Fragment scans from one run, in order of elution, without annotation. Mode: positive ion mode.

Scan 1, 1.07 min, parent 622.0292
622.0294; 100.0
540.0066; 10.9
229.0588; 9.0
539.9141; 7.9
279.0128; 7.0
491.0211; 5.8
320.0026; 5.8
434.9686; 5.6
337.0186; 5.6
359.0318; 5.5
370.0128; 5.5
512.0358; 5.2
356.6536; 5.1
535.1177; 5.1
523.2155; 5.0
247.9306; 4.9
476.0039; 4.9
527.0297; 4.9
501.1225; 4.7
558.0247; 4.7
291.9338; 4.6
395.9844; 4.6

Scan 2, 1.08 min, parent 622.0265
622.0289; 100.0
540.0042; 27.4
558.0211; 22.8
455.9827; 12.3
390.1473; 10.7
477.9775; 10.4
513.0696; 10.2
307.1409; 9.4
316.1162; 9.4
225.0757; 7.7
429.0954; 7.5
541.0058; 7.5
603.1562; 7.5
376.9235; 7.1
401.0471; 7.0
388.1218; 6.9
526.9750; 6.7
443.0096; 6.3
438.9936; 5.8
339.1101; 5.7
425.1592; 5.7
317.1034; 5.3

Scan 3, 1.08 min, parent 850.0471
808.0053; 100.0
809.0071; 16.4
321.2310; 12.8
399.2020; 10.7
328.1200; 10.6
797.8067; 10.5
808.0877; 10.3
451.1938; 9.9
786.3897; 9.9
502.0544; 9.7
653.1447; 9.7
380.9900; 9.6
542.9889; 9.4
847.0034; 9.2
552.0574; 9.1
580.0560; 9.1
381.1519; 8.9
493.9313; 8.2
627.1373; 8.2
831.0873; 7.9
509.5490; 7.7
610.1101; 7.3

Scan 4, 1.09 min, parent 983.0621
922.0013; 100.0
922.9965; 20.2
598.5181; 15.5
233.0837; 12.5
759.9725; 11.8
590.9991; 11.5
265.0650; 11.1
769.7949; 11.1
299.0573; 10.2
649.0469; 10.2
716.0108; 10.2
388.1794; 9.7
419.1082; 9.5
678.9995; 9.5
696.5150; 9.2
425.1542; 9.1
251.0880; 8.5
571.0452; 8.5
694.5242; 8.2
775.5197; 8.2
661.8223; 8.0
676.9571; 7.8

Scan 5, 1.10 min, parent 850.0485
807.9963; 100.0
808.0392; 42.3
808.9869; 23.7
624.4519; 23.5
626.0258; 20.4
254.1084; 17.8
225.1128; 16.9
190.0483; 16.0
629.9922; 16.0
538.8648; 14.8
527.5135; 14.6
592.1523; 14.6
459.0662; 14.4
516.9608; 14.2
202.0425; 13.8
666.9819; 13.5
218.0727; 12.9
575.0283; 12.4
591.3013; 12.4
313.1153; 12.0
595.9689; 11.7
232.0847; 11.3

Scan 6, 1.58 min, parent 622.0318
622.0305; 100.0
540.0035; 11.8
558.0043; 10.9
521.1748; 8.4
323.1114; 6.6
477.9879; 6.3
415.9716; 6.1
455.9876; 6.0
496.0178; 5.8
424.9915; 5.7
460.3492; 5.6
242.0075; 5.6
232.9872; 5.4
413.9962; 4.7
533.9545; 4.6
441.8732; 4.5
542.0092; 4.5
336.9369; 4.3
347.9836; 4.3
417.9715; 4.2
466.0653; 4.1
393.9843; 3.9

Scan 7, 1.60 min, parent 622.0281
622.0273; 100.0
229.9218; 11.6
386.9596; 9.9
541.0255; 9.0
526.9501; 8.5
540.0045; 8.4
286.0167; 7.5
285.0955; 7.3
520.0027; 7.1
288.9444; 6.9
319.9840; 6.9
588.9929; 6.8
331.9517; 6.7
444.0812; 6.7
386.7271; 6.5
315.0797; 6.4
482.0064; 6.4
283.1511; 6.2
542.0036; 5.9
337.0392; 5.7
417.9891; 5.6
606.5240; 5.4

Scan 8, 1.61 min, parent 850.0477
808.0018; 100.0
543.9968; 17.3
808.9998; 16.4
687.2914; 14.8
659.0558; 14.1
597.0767; 13.9
703.0652; 11.7
259.1391; 11.6
500.2236; 11.4
620.0578; 11.0
498.9553; 10.8
414.9865; 10.2
709.0177; 10.2
532.9990; 9.9
675.0652; 9.9
602.0641; 9.6
462.0656; 9.0
562.8504; 9.0
583.0142; 8.4
756.9102; 8.0
721.0324; 7.8
274.7419; 7.0

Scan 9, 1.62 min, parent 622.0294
622.0235; 100.0
540.0057; 14.6
365.1366; 13.0
475.9886; 10.9
481.3706; 10.2
423.4898; 9.1
501.0648; 8.8
283.1198; 8.1
506.0233; 6.6
427.1335; 6.6
307.0467; 6.3
480.1630; 5.9
455.9755; 5.8
321.1279; 5.7
538.0329; 5.7
394.9883; 5.6
299.0705; 5.5
531.8214; 5.5
231.0209; 5.4
285.0691; 5.3
309.0236; 5.3
339.1365; 5.3

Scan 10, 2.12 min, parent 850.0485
807.9996; 100.0
629.5726; 21.2
808.9953; 20.4
681.6708; 17.7
520.5071; 17.5
649.9901; 17.4
255.1799; 15.3
748.8567; 15.0
822.7711; 14.7
674.0549; 13.7
566.9001; 12.3
306.9225; 11.0
531.0055; 10.7
502.1751; 10.0
567.9681; 10.0
573.0232; 10.0
509.9667; 9.3
585.1235; 9.3
381.0537; 8.6
726.0286; 8.6
466.9825; 7.8
568.0641; 7.7

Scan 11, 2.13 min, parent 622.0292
622.0270; 100.0
391.1028; 15.4
539.9955; 10.8
253.0464; 10.4
529.0453; 8.9
404.8228; 8.0
475.9911; 7.4
354.1307; 7.1
289.9904; 7.0
544.1186; 7.0
438.1458; 6.9
289.1317; 6.8
511.0235; 6.8
594.6776; 6.7
285.9119; 6.6
352.0077; 6.4
384.9249; 6.4
305.1231; 6.3
415.9653; 6.3
458.0583; 6.1
484.9467; 6.0
569.0775; 5.7

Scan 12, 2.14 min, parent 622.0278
622.0345; 100.0
540.0016; 18.1
354.9626; 11.0
389.0339; 11.0
205.9714; 10.7
415.9671; 10.7
281.1817; 10.5
475.9830; 9.9
307.0762; 9.2
421.1619; 9.2
458.9743; 8.7
297.1196; 8.2
524.8932; 7.9
403.1503; 7.6
478.0594; 7.3
559.0101; 7.3
271.0928; 7.2
298.9650; 7.0
439.1967; 7.0
279.0837; 6.9
373.9572; 6.1
588.1165; 6.1

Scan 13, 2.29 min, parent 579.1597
301.0744; 100.0
322.0319; 12.0
423.9768; 11.9
447.1193; 10.2
302.1823; 10.0
299.1495; 9.9
327.1866; 9.6
302.0716; 9.5
308.1650; 9.5
226.0214; 8.9
289.0157; 8.9
391.9305; 8.9
445.0988; 8.9
263.0784; 8.2
444.2074; 8.2
324.0092; 8.0
577.2482; 8.0
471.0448; 7.9
196.0112; 7.1
347.0675; 7.1
211.0676; 6.8
339.1393; 6.8

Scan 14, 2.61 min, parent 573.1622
301.0721; 100.0
293.1708; 28.3
297.1306; 11.8
302.0738; 10.5
307.1078; 10.2
297.0691; 10.0
295.1270; 9.8
295.0791; 9.4
296.0832; 8.8
207.9819; 7.5
417.1243; 7.4
303.0726; 7.2
227.0266; 7.2
293.1019; 6.8
508.2238; 6.2
444.1589; 5.9
214.0903; 5.8
235.1303; 5.8
343.0149; 5.8
337.0150; 5.7
339.1408; 5.6
415.1079; 5.6

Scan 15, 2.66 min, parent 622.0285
622.0262; 100.0
539.9954; 28.9
393.9804; 17.1
282.0947; 15.1
309.9480; 14.6
336.9455; 14.6
377.1415; 14.1
341.1101; 14.0
447.0824; 13.8
360.2080; 13.5
485.1145; 11.7
370.3553; 11.6
601.1627; 11.5
438.3054; 10.9
262.9216; 10.8
480.1366; 10.8
500.0879; 10.8
416.0943; 10.6
451.1391; 10.4
369.0370; 10.2
359.0649; 10.1
343.1781; 9.9

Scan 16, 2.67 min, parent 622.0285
622.0301; 100.0
558.0202; 24.3
539.9948; 19.2
341.1714; 16.4
344.2199; 16.1
361.1835; 16.0
281.0923; 15.3
233.1625; 13.7
339.1040; 13.1
335.1156; 12.7
349.1231; 12.7
393.9785; 12.7
323.1499; 12.6
254.0369; 12.1
301.1041; 12.1
325.1690; 12.1
396.1743; 11.9
343.1846; 11.7
309.0602; 11.6
291.9361; 11.4
512.1053; 11.2
321.1333; 11.0

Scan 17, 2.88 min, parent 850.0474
808.0043; 100.0
251.0934; 11.6
342.1935; 11.6
777.3653; 10.5
315.9919; 10.4
499.1035; 10.2
275.1021; 10.0
668.1617; 10.0
495.2124; 9.9
499.0445; 9.9
375.0651; 9.8
550.1444; 9.8
369.0490; 9.7
429.1408; 9.7
196.1270; 9.1
336.0596; 9.0
809.1056; 9.0
265.1099; 8.5
808.1398; 8.4
427.1491; 8.3
442.1761; 8.3
549.0416; 8.3

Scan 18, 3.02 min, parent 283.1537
263.0189; 100.0
204.0086; 15.4
264.0215; 13.0
219.0318; 11.0
219.0841; 10.9
205.0043; 10.3
183.1427; 8.9
258.1014; 8.6
254.1845; 8.5
219.0538; 7.9
223.1310; 7.7
266.0041; 7.5
247.9999; 7.3
203.1181; 7.2
235.0574; 7.2
193.0109; 7.1
233.0484; 7.0
239.1748; 6.5
281.0256; 6.3
221.0285; 5.7
225.7715; 5.4
192.1080; 5.0

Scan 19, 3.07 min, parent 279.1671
263.0202; 100.0
188.0313; 19.0
217.0105; 18.9
175.0865; 15.7
181.1075; 14.9
266.0167; 13.5
237.0789; 12.8
223.0630; 12.0
259.2026; 10.6
186.0293; 10.3
176.0132; 9.2
182.0849; 9.2
203.0850; 7.4
179.1048; 5.5
261.0811; 4.3

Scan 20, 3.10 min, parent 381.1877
381.1908; 100.0
298.1333; 27.1
349.1629; 21.6
173.0957; 20.9
362.0403; 20.0
203.0473; 19.3
258.1348; 18.3
304.1894; 17.6
295.0877; 16.6
320.1612; 15.3
193.1066; 14.7
281.2168; 14.7
187.1428; 14.6
287.0453; 14.6
335.1801; 14.4
237.1208; 13.7
249.0969; 13.5
379.1761; 13.3
251.1343; 12.8
280.1423; 12.8
373.0133; 12.4
182.1004; 12.0

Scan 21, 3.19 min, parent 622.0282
622.0267; 100.0
540.0247; 28.0
349.0925; 16.4
309.1665; 15.3
327.1762; 15.2
339.1438; 14.8
369.1836; 14.8
296.0249; 13.7
391.6847; 13.2
339.2000; 12.8
351.1382; 12.2
243.1286; 12.1
507.1473; 12.1
569.2177; 12.1
226.0437; 11.9
456.2084; 11.9
284.1161; 11.8
277.1058; 11.4
321.1955; 11.4
383.2042; 11.4
519.1380; 11.3
363.1826; 11.0

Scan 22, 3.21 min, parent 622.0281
622.0250; 100.0
455.9834; 23.8
381.1821; 20.3
477.9865; 18.8
337.1019; 18.0
302.1260; 17.8
425.1556; 16.7
321.1415; 14.7
370.0959; 14.4
223.1066; 14.3
309.1245; 14.3
498.1273; 14.1
229.9174; 13.4
253.1225; 13.4
295.1501; 12.8
353.1956; 12.5
255.1110; 12.0
179.0331; 11.7
419.1332; 11.7
599.2200; 11.7
193.1239; 11.2
249.1702; 11.1

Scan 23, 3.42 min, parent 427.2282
216.1228; 100.0
427.2296; 34.6
213.1281; 13.5
311.1115; 10.8
367.1803; 10.2
288.1913; 9.9
249.0730; 9.0
182.0870; 8.9
305.1344; 8.7
335.1258; 8.6
337.1534; 8.5
390.2126; 8.4
368.0775; 7.9
425.2305; 7.9
195.1151; 7.8
351.2084; 7.6
363.2392; 7.5
409.2214; 7.5
411.2983; 7.5
211.1788; 7.4
257.1219; 7.3
360.1385; 7.2

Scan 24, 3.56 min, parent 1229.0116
1229.0105; 100.0
313.1596; 18.2
874.3029; 18.0
1007.6539; 17.1
399.2218; 16.8
828.6887; 16.6
295.1611; 15.9
945.0871; 15.0
885.1626; 14.8
539.2869; 13.5
679.1302; 13.2
939.3365; 13.2
1048.4648; 13.2
1162.2703; 13.2
904.6433; 12.8
1151.4246; 12.8
557.2327; 12.7
597.3674; 12.7
766.2178; 12.7
1072.3822; 12.7
547.2770; 12.5
563.3129; 12.5

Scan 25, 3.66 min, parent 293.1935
230.1013; 100.0
248.1182; 100.0
239.1071; 69.2
193.1195; 67.2
194.0834; 59.1
277.0316; 59.1
257.1071; 56.5
229.0727; 52.5
203.1121; 49.5
251.1238; 49.0
259.0410; 46.0
257.1644; 44.9
257.0738; 42.9
235.0881; 42.4
291.1259; 40.9
202.1063; 40.4
244.0970; 38.4
230.0589; 37.4
257.2063; 37.4
212.0912; 36.9
193.0828; 36.4
231.1323; 35.9

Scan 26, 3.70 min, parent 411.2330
411.2335; 100.0
409.2346; 24.2
310.1618; 22.3
235.0921; 19.4
351.2574; 17.9
391.1718; 17.7
275.0633; 17.4
272.1131; 17.0
285.0960; 16.5
224.0493; 15.6
355.1378; 15.0
227.1774; 14.4
263.0639; 14.4
263.1438; 14.4
261.1160; 14.1
318.9540; 14.1
227.1257; 13.8
229.1203; 13.7
283.0656; 13.7
316.9767; 13.7
264.0801; 13.2
232.0317; 13.1

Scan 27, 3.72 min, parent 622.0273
622.0326; 100.0
265.0944; 16.1
398.2257; 14.3
313.0652; 13.2
365.2409; 13.1
392.1791; 13.1
465.2055; 13.1
323.1463; 12.6
619.3149; 12.5
460.2489; 12.1
416.9647; 12.0
367.2227; 11.3
257.1022; 11.2
380.1700; 11.2
443.2844; 11.1
435.2618; 10.8
296.0885; 10.6
330.1190; 10.4
283.1644; 10.2
303.0590; 10.2
289.2797; 10.1
295.1948; 9.9

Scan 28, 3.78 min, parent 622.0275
622.0339; 100.0
619.2697; 13.5
439.2302; 11.6
215.1385; 10.5
619.2991; 10.5
363.1805; 9.6
558.0157; 9.6
272.1347; 9.2
522.1286; 8.5
448.1657; 8.4
520.6578; 8.3
174.0616; 8.1
392.1382; 7.9
228.1270; 7.6
187.1104; 7.3
339.1901; 7.3
525.1848; 7.3
279.0384; 7.2
228.1074; 7.1
267.1677; 6.7
392.1067; 6.7
391.2538; 6.5

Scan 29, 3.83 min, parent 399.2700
337.2709; 100.0
399.2759; 42.2
397.1885; 33.7
338.2818; 33.0
258.2089; 17.4
299.2137; 17.4
372.2360; 17.3
287.1579; 16.4
283.0574; 16.2
371.0678; 14.9
275.0186; 14.5
379.2095; 14.5
208.0029; 14.2
285.0736; 14.0
304.1844; 14.0
231.1045; 13.5
219.1270; 13.3
287.1231; 13.2
317.1800; 13.0
327.0509; 13.0
363.2546; 12.8
285.2064; 12.6

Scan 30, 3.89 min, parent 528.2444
528.2399; 100.0
508.1899; 26.7
429.1360; 22.8
438.0839; 22.1
526.3242; 21.3
405.1783; 20.2
231.0956; 19.7
301.1509; 19.5
332.0871; 18.7
241.1283; 18.6
261.1755; 18.6
409.1906; 18.6
230.2078; 18.4
276.0927; 18.2
318.2177; 18.2
476.2628; 18.2
201.0907; 18.0
298.0895; 18.0
283.1469; 17.8
399.1458; 17.8
464.2416; 17.8
419.1656; 17.6

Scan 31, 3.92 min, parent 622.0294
622.0272; 100.0
620.2598; 16.3
269.1334; 14.1
357.2241; 13.3
462.6678; 13.1
321.1774; 12.7
250.2000; 12.3
294.1762; 12.1
470.2526; 12.1
301.1779; 11.9
503.3004; 11.2
212.0749; 10.5
536.2301; 10.3
247.1320; 10.2
347.0880; 10.2
619.2816; 10.2
227.1667; 10.1
381.2841; 9.9
369.1580; 9.5
371.2736; 9.5
183.1188; 9.4
506.1932; 9.0

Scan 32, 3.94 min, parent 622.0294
622.0306; 100.0
540.0029; 26.5
540.0524; 17.9
328.0821; 16.6
311.1675; 15.0
221.0593; 14.9
259.0599; 14.6
476.1959; 13.4
213.1671; 13.3
234.0583; 13.3
531.7377; 12.9
606.2697; 12.5
304.0077; 12.2
477.9858; 12.0
349.1578; 11.9
494.0251; 11.9
419.2416; 11.8
221.0806; 11.6
253.0849; 11.5
360.1770; 11.4
280.0432; 11.2
411.1032; 11.2

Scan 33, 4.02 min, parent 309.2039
309.2017; 100.0
293.1687; 22.8
253.1440; 18.3
291.1864; 16.0
250.0482; 14.6
212.8605; 14.4
168.8686; 13.1
283.1161; 12.9
183.0324; 12.3
246.1120; 12.3
192.1505; 12.1
217.1178; 12.1
178.1236; 11.1
243.1719; 10.8
228.2272; 10.6
195.0324; 10.3
203.1044; 9.7
235.0804; 8.7
229.1162; 8.3
291.0775; 7.9
297.1393; 6.7
177.0554; 6.5

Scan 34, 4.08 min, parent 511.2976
353.2322; 100.0
267.2357; 96.2
453.2871; 92.9
509.2726; 71.9
285.1399; 67.6
252.0699; 59.1
209.1315; 58.1
425.2271; 55.7
207.1368; 53.8
398.1671; 51.9
313.1453; 51.0
454.2776; 50.5
204.0244; 49.1
480.2147; 48.1
454.2588; 47.7
229.1268; 47.1
247.2186; 46.7
287.1163; 46.2
433.0587; 46.2
291.1428; 45.7
259.1720; 44.8
261.1141; 44.8

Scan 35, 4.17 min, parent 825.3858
517.3101; 100.0
518.3128; 42.0
227.1204; 25.7
614.5797; 21.0
453.2986; 19.9
351.4059; 18.6
411.2554; 18.4
793.3136; 18.2
523.2745; 18.0
578.6891; 17.8
504.9908; 17.1
531.2903; 17.1
256.1526; 16.7
421.2617; 16.5
431.2669; 16.4
643.8898; 16.4
653.6122; 16.4
304.1400; 15.4
576.3467; 15.4
222.1351; 14.9
372.0631; 14.9
502.6805; 14.9

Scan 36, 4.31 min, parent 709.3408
533.3115; 100.0
469.2930; 27.1
534.3132; 18.3
497.2917; 15.6
515.3134; 14.6
471.3205; 13.9
509.2989; 13.2
487.2966; 12.0
405.2912; 11.8
470.2956; 11.7
451.2992; 11.4
423.2831; 11.0
452.2839; 10.5
706.3179; 10.1
488.3016; 9.1
499.1958; 9.1
267.0823; 9.1
171.1119; 8.7
485.2898; 8.0
355.2502; 7.7
353.0225; 7.5
433.2854; 7.4

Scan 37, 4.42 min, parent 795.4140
517.3141; 100.0
518.3171; 41.3
201.1615; 14.0
519.3021; 12.2
632.2479; 11.9
471.3103; 11.1
648.2645; 10.7
491.2127; 10.6
469.3273; 10.4
256.0655; 10.4
472.5657; 10.2
503.2248; 10.0
292.1174; 9.7
278.1445; 9.3
571.2171; 8.8
367.2596; 8.7
535.1786; 8.7
397.2678; 8.5
437.1474; 8.5
295.1628; 8.5
451.2186; 8.5
464.2047; 8.5

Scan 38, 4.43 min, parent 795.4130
517.3163; 100.0
518.3087; 17.9
572.3728; 12.3
521.5873; 10.6
257.1263; 9.8
453.3021; 8.9
500.2227; 8.8
233.0435; 8.6
736.7979; 8.5
255.0984; 8.1
329.0095; 8.1
427.4829; 8.0
357.0890; 7.8
441.2176; 7.7
253.1369; 7.5
451.2876; 7.5
795.4241; 7.4
331.1151; 7.3
349.1017; 7.3
363.1910; 7.3
792.2737; 7.3
295.1887; 7.0

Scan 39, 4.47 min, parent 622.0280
622.0291; 100.0
620.2510; 14.1
338.1443; 13.3
587.3077; 12.3
619.3120; 12.3
459.6993; 12.2
273.1028; 11.9
198.0625; 10.7
511.2658; 10.6
333.1053; 10.3
245.1836; 9.7
466.5638; 9.6
570.1216; 8.8
552.3534; 8.7
592.2479; 8.7
541.1100; 8.6
369.0450; 8.5
547.2997; 8.5
241.1133; 8.4
249.1771; 8.4
289.1443; 8.4
428.0963; 8.4

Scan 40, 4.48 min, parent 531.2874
529.3140; 100.0
313.1086; 29.1
203.0764; 27.5
439.2406; 24.3
469.2790; 23.7
455.1928; 21.2
432.9626; 20.3
221.1268; 19.9
301.1914; 19.3
430.1904; 19.3
295.2045; 18.9
379.1791; 18.9
385.2772; 18.5
515.3131; 18.5
359.1860; 18.4
403.2628; 18.2
245.1588; 17.6
465.2730; 17.6
336.1064; 17.4
403.2390; 17.2
217.1169; 17.0
231.1194; 16.8

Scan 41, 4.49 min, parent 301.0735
286.0500; 100.0
301.0700; 82.3
258.0515; 39.6
287.0503; 24.6
197.0647; 18.0
261.1382; 15.8
178.0935; 14.7
242.1302; 14.1
282.1686; 12.8
192.0705; 12.5
198.1200; 12.5
233.0723; 11.4
252.1169; 11.4
283.1179; 11.3
267.1665; 10.9
187.1445; 10.3
245.0751; 10.1
279.0848; 10.1
234.8060; 8.4
181.0158; 6.5
247.0993; 6.0
259.0930; 5.6

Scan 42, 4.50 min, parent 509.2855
509.2840; 100.0
256.1452; 22.1
507.3038; 20.1
264.1721; 17.0
251.1764; 16.2
239.0970; 15.6
442.4878; 15.2
308.2172; 15.1
267.1388; 14.5
302.1879; 14.1
243.1280; 14.0
232.1433; 13.8
301.1942; 13.7
435.0136; 13.7
262.1884; 13.6
448.2719; 13.5
283.1658; 13.2
268.0527; 13.0
293.1945; 13.0
395.0648; 13.0
231.1368; 12.8
339.1946; 12.8

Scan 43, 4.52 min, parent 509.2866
451.2331; 100.0
229.1528; 96.9
330.0948; 89.9
247.0940; 81.8
333.2161; 81.8
389.0238; 80.5
335.0226; 71.7
260.0635; 71.1
283.1623; 66.1
409.2592; 64.8
411.3021; 64.8
507.2625; 64.8
324.2032; 64.1
340.2049; 64.1
393.2367; 59.1
476.2808; 59.1
403.1882; 58.5
428.0491; 58.5
482.1102; 56.6
215.1354; 56.0
466.2429; 55.4
220.0777; 54.7

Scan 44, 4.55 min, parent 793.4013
469.2919; 100.0
515.3024; 56.4
516.2989; 24.0
470.2975; 21.1
467.3121; 18.0
217.1624; 12.4
517.2986; 12.3
599.1146; 12.0
548.6937; 11.1
257.1360; 11.0
482.0381; 10.6
512.0257; 10.1
307.1553; 9.9
351.1190; 9.8
360.1233; 9.7
334.2915; 9.6
463.2783; 9.5
509.2812; 9.5
472.3146; 9.4
365.0440; 9.1
402.1791; 8.8
743.4228; 8.7

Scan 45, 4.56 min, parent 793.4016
515.2991; 100.0
469.2929; 93.8
470.2982; 53.0
516.2988; 25.4
517.3137; 11.8
451.2861; 10.9
523.2639; 10.5
257.1244; 10.2
467.3106; 9.8
539.2511; 9.4
589.2907; 9.0
791.4047; 8.9
275.1645; 8.6
454.3108; 8.6
503.3037; 8.6
472.0989; 8.4
513.2809; 8.3
469.3449; 8.1
531.6334; 7.8
287.1616; 7.8
253.1491; 7.4
501.2763; 7.4

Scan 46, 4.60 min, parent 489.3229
453.3331; 100.0
489.3262; 51.7
189.1278; 44.8
205.1180; 37.6
327.2040; 37.2
230.2029; 34.8
372.2570; 34.3
469.3307; 34.1
436.3287; 32.6
283.1689; 32.4
181.0878; 31.7
187.1491; 29.6
225.1706; 27.6
289.1436; 27.6
373.2759; 27.6
203.1465; 26.3
237.1114; 26.3
318.1934; 26.1
197.0980; 25.6
231.1357; 25.6
393.2459; 25.4
443.3052; 25.4

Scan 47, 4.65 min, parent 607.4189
439.3562; 100.0
455.2804; 75.0
456.2830; 70.2
409.2735; 52.8
421.3443; 49.7
457.3776; 32.0
422.3518; 31.2
440.3497; 29.6
323.6557; 27.5
365.1951; 27.3
301.1391; 23.8
324.0940; 23.2
349.1367; 22.8
428.6775; 22.0
557.2511; 21.4
391.4247; 21.2
274.2358; 20.9
442.1561; 20.7
355.1950; 20.1
266.1230; 19.9
242.0127; 19.7
441.2673; 19.7

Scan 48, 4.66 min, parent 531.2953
529.3141; 100.0
487.2422; 27.6
427.1797; 27.0
259.1021; 26.4
277.2037; 23.7
242.0864; 21.7
365.2810; 21.7
371.2280; 20.7
485.2818; 20.7
513.2938; 20.7
470.3006; 20.3
186.1360; 20.1
339.2371; 19.7
239.0925; 19.5
469.2852; 19.1
199.1508; 18.9
466.2874; 18.7
233.1158; 18.5
310.1515; 18.2
253.1918; 17.7
263.1421; 17.6
303.1534; 17.6

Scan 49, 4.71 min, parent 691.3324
469.2920; 100.0
470.2948; 33.1
515.3036; 16.0
516.3057; 7.9
423.2847; 6.2
691.3229; 5.2
217.1560; 5.1
412.2787; 4.5

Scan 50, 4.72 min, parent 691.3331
469.2945; 100.0
470.2998; 34.3
515.2995; 31.1
517.3031; 8.4
451.2843; 7.1
471.3080; 7.0
423.2994; 5.7
347.2570; 5.1
433.2901; 4.8
383.2234; 4.6
543.1772; 4.5
658.8434; 4.5
347.1787; 4.4
323.2226; 4.3
541.2974; 4.3
221.0962; 4.2
605.3634; 4.2
575.1526; 4.0

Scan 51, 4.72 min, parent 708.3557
469.2932; 100.0
515.2990; 44.9
516.3054; 17.6
471.2913; 16.2
465.2747; 16.0
453.2940; 15.8
705.3380; 13.8
519.3332; 13.1
296.8741; 12.2
374.2616; 11.8
223.1656; 11.5
431.1331; 11.2
562.0993; 11.2
229.1906; 10.8
470.2910; 10.8
225.1429; 10.7
692.2647; 10.2
330.1321; 10.1
383.2085; 9.9
464.7135; 9.9
566.0832; 9.8
357.1886; 9.6

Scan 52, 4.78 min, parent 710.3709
517.3176; 100.0
454.3099; 39.8
518.3207; 29.9
453.2969; 24.9
513.2943; 19.8
455.3150; 18.8
467.2913; 16.3
471.3148; 16.0
438.2680; 13.5
468.2948; 13.3
311.6828; 12.7
407.2258; 12.4
365.2040; 12.3
406.1177; 12.3
381.2432; 11.8
575.3341; 11.7
530.0429; 11.5
486.2891; 10.8
363.1466; 10.4
293.0464; 10.3
210.1332; 9.9
633.2662; 9.9

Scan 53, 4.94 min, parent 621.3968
453.3357; 100.0
435.3241; 85.1
293.0869; 62.5
499.1885; 62.0
454.3412; 58.2
619.3916; 57.2
271.2066; 56.7
440.1312; 54.8
203.1754; 53.9
537.6913; 53.4
540.9969; 52.9
245.0396; 51.9
436.3806; 50.0
417.3174; 49.5
389.1942; 49.0
475.9928; 49.0
323.0273; 48.6
479.0135; 48.6
411.1590; 48.1
585.3954; 48.1
291.0212; 47.6
530.2034; 47.1

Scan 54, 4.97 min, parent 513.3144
513.3116; 100.0
511.2971; 39.2
387.2134; 37.5
247.0948; 35.1
257.1954; 34.0
511.2617; 33.2
185.1191; 31.5
231.0961; 27.4
405.1872; 27.4
175.1152; 27.1
494.2853; 26.3
287.1921; 26.0
406.2467; 25.7
458.1798; 25.5
282.1034; 25.2
379.2926; 24.6
276.1636; 24.4
357.2839; 24.1
435.3090; 24.1
288.1277; 23.6
407.1722; 23.6
174.8802; 22.7

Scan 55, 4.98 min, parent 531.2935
467.2849; 100.0
529.3290; 87.2
441.3134; 74.8
191.1803; 72.8
495.2760; 69.2
227.1745; 60.4
453.1775; 57.2
233.1468; 56.4
364.1401; 52.8
423.2823; 50.0
357.0932; 45.6
215.1453; 43.6
529.2044; 43.2
486.2953; 42.8
193.0847; 42.4
501.2471; 42.4
513.2793; 42.4
221.1216; 40.4
210.1350; 39.6
311.1973; 39.6
485.2820; 39.6
505.2627; 39.6

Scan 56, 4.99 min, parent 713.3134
713.3143; 100.0
537.2775; 37.4
538.2840; 10.1
470.2919; 6.1
340.0010; 4.7
350.9886; 4.0
709.4056; 4.0
233.1533; 3.9
539.3090; 3.8
177.0878; 3.6
710.1433; 3.6
193.0897; 3.4
377.3031; 3.3
421.1226; 3.3
309.2059; 3.3
453.2956; 3.3
351.2236; 3.2
469.2897; 3.1
266.1712; 3.1
571.5793; 3.0
444.4998; 3.0
273.1378; 2.9

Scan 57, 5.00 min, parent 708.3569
469.2946; 100.0
423.2870; 63.1
424.2901; 48.9
470.3008; 48.4
451.2829; 37.2
177.1615; 24.3
405.2904; 20.9
453.0768; 20.7
471.3038; 20.5
443.1082; 18.6
434.2744; 17.6
408.3015; 17.5
491.0825; 16.8
535.7645; 16.7
471.1383; 16.3
218.1735; 16.2
496.2768; 16.0
177.1877; 15.4
305.1207; 15.1
538.3458; 14.9
669.2786; 14.7
233.1538; 14.6

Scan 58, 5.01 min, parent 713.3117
713.3117; 100.0
537.2897; 21.6
451.2837; 12.4
440.7189; 9.0
214.1227; 8.6
393.1791; 6.9
462.1271; 6.9
503.2693; 6.9
439.2755; 6.5
249.0795; 6.5
656.9838; 6.5
414.2074; 6.4
229.0679; 6.1
486.1589; 6.0
593.8411; 6.0
539.3566; 5.6
541.2611; 5.4
185.1250; 5.4
471.3105; 5.4
496.2935; 5.4
470.1871; 5.2
511.2983; 5.2

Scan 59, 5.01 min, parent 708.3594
469.2924; 100.0
471.3007; 26.2
407.2988; 22.8
705.3550; 22.8
219.1784; 19.7
424.2902; 18.3
215.1581; 16.8
493.0323; 16.3
518.0911; 15.9
470.3017; 15.4
171.1090; 15.0
367.1688; 14.5
469.1881; 14.5
486.3143; 14.2
275.1693; 14.1
355.2570; 13.9
495.2534; 13.5
191.1770; 13.3
404.9407; 13.3
327.2020; 13.2
395.2763; 13.2
423.2888; 13.2

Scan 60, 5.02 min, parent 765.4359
487.3413; 100.0
488.3424; 38.1
191.1789; 35.7
525.5490; 25.0
734.2902; 24.9
495.2788; 22.6
659.8568; 21.5
510.2900; 20.2
644.3849; 19.4
483.8147; 19.3
441.6658; 18.5
481.3108; 18.3
616.3137; 18.3
305.1305; 18.1
419.1842; 17.6
762.4725; 17.0
261.1050; 16.6
325.2022; 16.4
485.3005; 16.3
687.2926; 16.3
514.4275; 16.1
227.1131; 15.7

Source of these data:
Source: Trachymyrmex septentrionalis fungus garden
Mass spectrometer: maXis
Study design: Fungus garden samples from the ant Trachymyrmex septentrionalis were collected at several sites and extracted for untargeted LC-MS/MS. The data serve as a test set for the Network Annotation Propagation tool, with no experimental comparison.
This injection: extract: dichloromethane/methanol; method: C18 reversed phase, ESI, maXis Q-TOF; material: fungus garden
Title: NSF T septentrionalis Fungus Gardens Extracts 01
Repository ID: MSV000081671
